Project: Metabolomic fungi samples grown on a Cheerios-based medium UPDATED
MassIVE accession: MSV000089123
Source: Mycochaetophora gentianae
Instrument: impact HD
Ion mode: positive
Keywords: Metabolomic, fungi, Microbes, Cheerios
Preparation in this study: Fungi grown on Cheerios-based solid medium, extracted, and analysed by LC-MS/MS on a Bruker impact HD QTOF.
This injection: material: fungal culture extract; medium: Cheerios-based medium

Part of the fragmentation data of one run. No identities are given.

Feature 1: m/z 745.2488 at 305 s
[123.0410,15],[123.0794,7],[197.0760,5],[209.0783,8],[223.0918,5],[255.1205,4]
[267.1243,4],[283.1165,5],[323.1474,12],[323.1823,5],[325.1606,5],[333.2054,11]
[339.1446,4],[355.1878,100],[356.1901,26],[357.1917,4],[377.1735,6],[411.1983,8]
[411.2303,5],[413.1785,12],[415.1930,15],[455.0775,10],[515.0977,22],[516.0977,5]
[547.1389,4],[683.2133,8],[727.2338,11],[728.2487,6]

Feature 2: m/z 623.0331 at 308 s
[123.0793,6],[269.9406,3],[331.9543,6],[333.9475,4],[351.9585,6],[353.9576,4]
[393.9726,15],[395.9638,4],[413.9781,12],[415.9702,11],[455.9847,15],[475.9910,18]
[477.9876,23],[478.9859,4],[540.0061,77],[541.0107,12],[558.0154,22],[559.0240,5]
[623.0319,100]

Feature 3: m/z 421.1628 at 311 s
[91.0550,2],[93.0684,5],[109.0652,3],[121.0641,100],[122.0677,8],[123.0767,3]
[133.0293,3],[135.0796,2],[137.0595,3],[139.0374,5],[149.0593,4],[163.0382,100]
[164.0425,4],[167.0366,4],[185.0431,6],[191.1432,16],[210.0682,2],[213.0750,10]
[225.0907,9],[227.0721,4],[238.0627,3],[253.0858,39],[254.0901,4],[269.0804,2]
[281.0805,41],[282.0845,5],[299.0936,4],[319.0967,2]

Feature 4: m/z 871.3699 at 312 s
[123.0416,6],[163.0748,19],[271.1328,7],[305.0813,8],[333.0766,100],[334.0812,16]
[349.1078,7],[367.1186,14],[373.1067,36],[374.1087,11],[495.1443,97],[496.1477,29]
[513.1553,32],[514.1573,12],[519.1389,19],[520.1464,6],[563.2090,15],[699.2180,19]
[700.2261,11],[711.2220,7],[717.2341,10],[733.2310,30],[734.2307,16],[735.2354,10]
[749.2787,7],[767.2790,7],[802.2996,12],[803.3056,13]

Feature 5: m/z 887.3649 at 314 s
[121.0634,8],[123.0409,12],[137.0572,7],[163.0750,24],[175.0741,7],[181.0843,8]
[299.1269,7],[331.0964,8],[333.1110,26],[349.0695,19],[465.1328,8],[467.1454,8]
[493.1287,29],[494.1320,9],[511.1379,100],[512.1437,26],[669.2097,18],[681.2160,10]
[697.2101,36],[698.2114,10],[699.2155,8],[709.2115,10],[715.2184,13],[716.2138,9]
[727.2128,8],[765.2673,22],[766.2679,11],[783.2791,10]

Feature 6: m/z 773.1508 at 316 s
[123.0418,14],[137.0581,16],[165.0529,10],[179.0694,7],[179.1045,8],[181.0841,9]
[195.0972,8],[197.0773,8],[221.1141,6],[251.1249,9],[253.1053,9],[295.1497,8]
[329.1556,9],[357.2025,11],[359.2245,6],[367.1772,6],[381.2028,100],[382.2060,26]
[383.2131,11],[397.1671,6],[411.1949,8],[413.1750,8],[415.1963,13],[417.2996,10]
[723.1157,12],[724.1082,10],[755.1350,8],[773.1497,12]

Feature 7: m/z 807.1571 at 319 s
[123.0797,4],[165.0555,6],[209.0786,4],[237.1148,4],[259.0611,5],[341.2096,4]
[359.2206,6],[381.2051,27],[382.2055,7],[383.2103,4],[427.0805,8],[447.2674,4]
[455.0749,100],[456.0791,38],[457.0804,7],[471.2182,4],[473.0910,5],[487.1009,19]
[488.1094,5],[515.0963,30],[516.1017,5],[679.0840,7],[680.0840,4],[697.0955,22]
[698.1013,6],[715.1066,9],[716.1145,8],[757.1166,6]

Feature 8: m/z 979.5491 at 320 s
[97.0630,14],[123.0798,12],[165.0550,10],[199.1050,16],[259.1438,10],[269.1334,15]
[327.1371,10],[334.1759,100],[335.1797,26],[346.1740,50],[360.1926,42],[361.1962,13]
[397.2411,19],[445.2473,88],[446.2516,30],[457.2450,12],[459.2269,12],[516.2846,33]
[539.3237,23],[542.2977,35],[543.3005,10],[601.3296,12],[623.3061,10],[638.3832,46]
[756.4438,18],[841.4731,19],[912.5193,11],[977.4528,9]

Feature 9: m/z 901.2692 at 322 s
[123.0399,10],[123.0798,4],[137.0558,6],[181.0848,5],[195.0988,4],[209.0815,5]
[235.1285,4],[281.0819,11],[297.0776,14],[298.0797,5],[335.1777,5],[337.1613,5]
[381.2112,6],[455.0752,25],[455.2250,5],[456.0817,6],[473.0910,16],[515.0981,100]
[516.0996,31],[517.1041,9],[545.1239,7],[605.1422,8],[606.1430,5],[659.1230,16]
[660.1211,6],[735.1471,5],[751.1729,4],[795.1681,5]

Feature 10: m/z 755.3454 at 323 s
[97.0653,5],[111.0795,6],[123.0401,10],[123.0809,8],[137.0594,6],[137.0969,6]
[165.0544,100],[166.0572,13],[195.1031,5],[197.0824,5],[209.0783,7],[223.0955,5]
[237.1092,7],[239.0911,6],[267.1226,7],[311.1464,5],[337.1635,5],[341.1511,6]
[367.1721,5],[381.2039,66],[382.2050,13],[383.2153,7],[395.2085,5],[397.1845,13]
[399.1985,5],[455.0787,11],[487.1017,7],[741.1322,5]

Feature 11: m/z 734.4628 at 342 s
[204.0654,7],[308.0918,6],[326.1012,6],[339.1093,9],[352.1179,10],[382.1300,5]
[385.2354,9],[387.2717,5],[395.1727,14],[396.1775,6],[408.1426,6],[409.2355,6]
[425.1465,23],[426.1542,12],[445.3201,7],[580.3640,15],[581.3664,5],[592.3639,100]
[593.3671,39],[594.3698,7],[620.3953,5],[635.4180,54],[636.4224,25],[637.4255,7]
[665.3929,52],[666.3992,47],[667.4017,15],[734.4639,66]

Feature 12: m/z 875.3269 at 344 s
[195.0991,1],[219.0988,1],[343.2273,1],[361.2378,6],[362.2380,1],[427.0768,1]
[445.0963,1],[455.0756,23],[456.0800,6],[457.0855,1],[473.0851,11],[474.0888,3]
[515.0976,100],[516.1008,30],[517.1016,5],[518.1016,1]
